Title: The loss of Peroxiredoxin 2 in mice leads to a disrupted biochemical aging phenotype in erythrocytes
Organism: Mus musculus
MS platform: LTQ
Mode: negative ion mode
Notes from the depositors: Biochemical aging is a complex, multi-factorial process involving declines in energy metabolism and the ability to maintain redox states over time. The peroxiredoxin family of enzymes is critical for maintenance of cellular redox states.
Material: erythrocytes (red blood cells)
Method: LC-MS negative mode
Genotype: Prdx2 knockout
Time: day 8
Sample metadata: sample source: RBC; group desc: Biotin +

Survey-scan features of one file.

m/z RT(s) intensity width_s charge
846.1 335 3.7e4 6 -
871.2 335 2.8e4 2 -
646.7 335 2.4e4 8 -
441.3 335 1.9e4 2 -
873.6 336 5.7e4 8 -
620.6 336 2.1e4 9 1
789.5 336 4.2e4 6 -
394.5 336 2.5e4 3 -
883.6 336 3.5e4 3 -
524.3 336 3.5e4 4 -
311.4 336 3.3e4 8 1
764.5 336 2.4e4 3 -
179.1 336 2.2e4 12 -
442.4 336 2.1e4 2 -
635.5 337 5.5e5 2 -
784.4 337 5.3e4 3 1
633.6 337 5.2e4 2 -
532.2 337 4.9e4 2 1
884.4 337 4.8e4 3 -
379.1 337 4.1e4 3 -
650.5 337 3.1e4 4 1
178.2 337 2.2e4 2 -
848.4 337 1.9e4 2 -
318.6 337 2.8e7 2 1
317.8 337 8.4e6 2 -
637.4 337 6.0e6 2 1
636.3 337 3.6e6 2 -
316.8 337 1.1e6 3 -
364.3 337 9.5e5 2 1
363.4 337 4.0e5 2 -
807.4 337 7.8e4 6 -
416.4 337 5.9e4 2 1
660.1 337 4.4e4 2 -
532.6 337 3.8e4 2 -
764.1 337 3.8e4 1 1
402.4 337 3.7e4 2 -
837.5 337 2.9e4 2 -
301.3 337 2.7e4 3 -
431.6 337 2.6e4 2 -
649.7 337 2.3e4 10 -
378.2 337 2.1e4 3 -
722.4 337 1.9e4 2 1
845.3 337 1.9e4 3 -
531.2 337 1.9e4 2 -
660.7 337 1.8e4 10 -
634.7 338 1.8e5 2 -
500.3 338 6.4e4 2 1
362.4 338 5.7e4 2 -
155.2 338 3.0e4 2 -
877.0 338 2.7e4 4 -
664.2 338 2.6e4 2 -
430.4 338 2.6e4 2 -
153.1 338 2.4e4 2 -
872.3 338 2.1e4 6 -
408.3 338 1.8e4 4 -
314.9 338 1.8e4 2 -
860.0 338 7.7e4 4 1
106.4 338 5.1e4 8 -
469.0 338 3.3e4 3 -
184.1 338 3.3e4 50 -
600.3 338 2.7e4 2 -
380.1 338 1.8e4 2 -
602.3 338 2.8e5 2 1
133.2 338 3.9e4 47 -
846.3 338 2.7e4 12 -
407.4 338 2.0e4 4 -
152.2 338 1.8e4 8 -
300.3 338 1.6e4 3 -
283.3 339 6.9e6 2 1
566.6 339 2.5e5 2 -
568.0 339 1.5e5 1 1
328.9 339 1.5e5 2 1
328.4 339 6.3e4 4 -
884.0 339 5.7e4 11 -
785.4 339 2.3e4 2 -
791.6 339 2.1e4 6 1
381.0 339 2.3e4 3 -
519.5 340 2.4e4 3 -
447.5 340 2.4e4 38 -
789.5 340 3.7e4 37 -
406.5 340 2.4e4 17 -
632.5 340 2.3e4 2 -
349.3 340 2.1e4 2 -
870.2 341 3.1e4 7 -
441.4 341 1.8e4 2 1
332.4 341 5.7e4 18 -
309.4 341 2.1e4 2 -
496.7 342 6.6e4 2 1
860.1 342 4.7e4 12 -
528.7 342 2.2e4 2 -
527.7 342 2.0e4 2 -
379.3 342 1.9e4 2 -
762.7 342 1.6e4 5 -
453.3 342 4.1e4 2 1
496.1 342 3.8e4 2 -
469.1 342 2.6e4 2 1
738.5 343 3.3e4 7 -
831.0 343 2.0e4 3 -
219.2 344 1.5e5 2 1
859.6 344 4.7e4 4 -
885.0 344 4.1e4 19 -
334.5 344 3.0e4 2 1
355.2 344 2.5e4 2 1
478.3 344 2.2e4 2 -
282.4 344 2.0e4 11 -
446.4 344 5.4e4 40 -
333.4 344 3.2e4 16 -
423.3 344 1.7e4 8 -
874.6 345 5.4e4 37 -
763.1 345 4.7e4 6 -
778.3 345 2.6e4 5 -
528.3 345 2.5e4 2 -
886.1 345 2.4e4 21 -
293.3 345 2.9e4 2 1
452.3 345 1.8e4 3 -
883.5 345 2.2e4 2 -
739.5 345 1.7e4 8 -
627.3 345 1.6e4 8 1
778.1 346 4.2e4 9 -
297.3 346 3.7e4 6 -
593.9 346 2.0e4 2 1
887.4 346 1.6e4 8 -
875.6 346 3.3e4 50 -
404.4 346 3.2e4 37 -
245.3 346 2.9e4 3 1
443.3 346 2.2e4 4 -
536.6 346 1.9e4 14 -
762.5 347 2.2e4 2 -
777.0 347 8.5e4 11 -
747.5 347 1.7e4 11 -
478.3 348 5.1e4 2 1
788.5 348 2.0e4 10 -
774.8 348 2.1e4 10 -
710.9 349 5.6e4 2 1
347.4 349 2.6e4 39 -
773.7 349 2.0e4 14 -
103.2 349 1.6e4 52 -
872.4 350 2.1e4 4 -
134.2 350 1.8e4 39 -
884.5 350 2.4e4 3 -
761.6 350 1.7e4 38 -
762.6 350 1.6e4 3 -
861.2 350 2.6e4 17 1
593.9 351 1.7e4 3 -
350.6 351 6.0e4 2 1
349.6 351 1.9e4 2 -
632.8 352 1.9e4 16 -
838.5 352 1.8e4 9 -
459.4 352 2.0e4 13 -
620.6 352 2.3e4 35 -
211.1 353 1.8e4 50 -
212.2 353 1.7e4 25 -
311.4 354 1.1e5 2 1
137.1 354 2.0e4 59 -
833.7 356 7.8e4 14 1
856.4 356 4.8e4 5 1
474.9 356 1.6e4 3 -
474.2 356 2.3e4 4 -
167.1 356 1.8e4 48 -
866.1 357 2.5e4 9 -
405.4 357 2.3e4 35 -
172.3 358 3.8e4 33 -
113.1 358 2.8e4 76 -
367.4 358 2.6e4 4 -
846.4 358 2.3e4 9 -
858.5 358 1.8e4 7 -
880.0 359 4.0e4 13 1
648.7 359 3.9e4 34 -
662.8 359 2.4e4 7 -
879.5 359 2.3e4 3 -
873.0 359 1.7e4 4 -
173.0 359 7.7e4 29 -
835.1 360 3.6e4 7 -
480.4 360 9.3e4 2 1
339.3 360 3.1e4 2 1
555.8 360 2.9e4 3 -
541.6 361 3.0e4 3 1
569.9 361 2.6e4 2 1
887.3 361 1.8e4 9 -
833.9 362 9.4e4 5 -
790.6 362 2.8e4 38 -
183.2 362 2.1e4 51 -
820.2 362 2.5e4 18 -
645.9 362 1.7e4 13 -
135.1 363 2.5e4 47 -
328.8 363 1.8e4 11 -
124.1 364 6.1e4 53 -
834.6 364 4.4e4 2 -
164.1 364 3.3e4 48 -
884.2 365 1.6e4 10 -
146.1 365 1.7e4 47 -
873.6 365 7.5e4 39 -
517.5 366 4.6e4 38 1
646.6 366 4.6e4 15 -
403.4 367 7.8e4 40 -
560.6 367 3.2e4 39 -
345.3 367 2.9e5 39 -
112.1 367 2.2e5 240 -
831.6 367 1.0e5 40 -
415.4 367 8.2e4 7 1
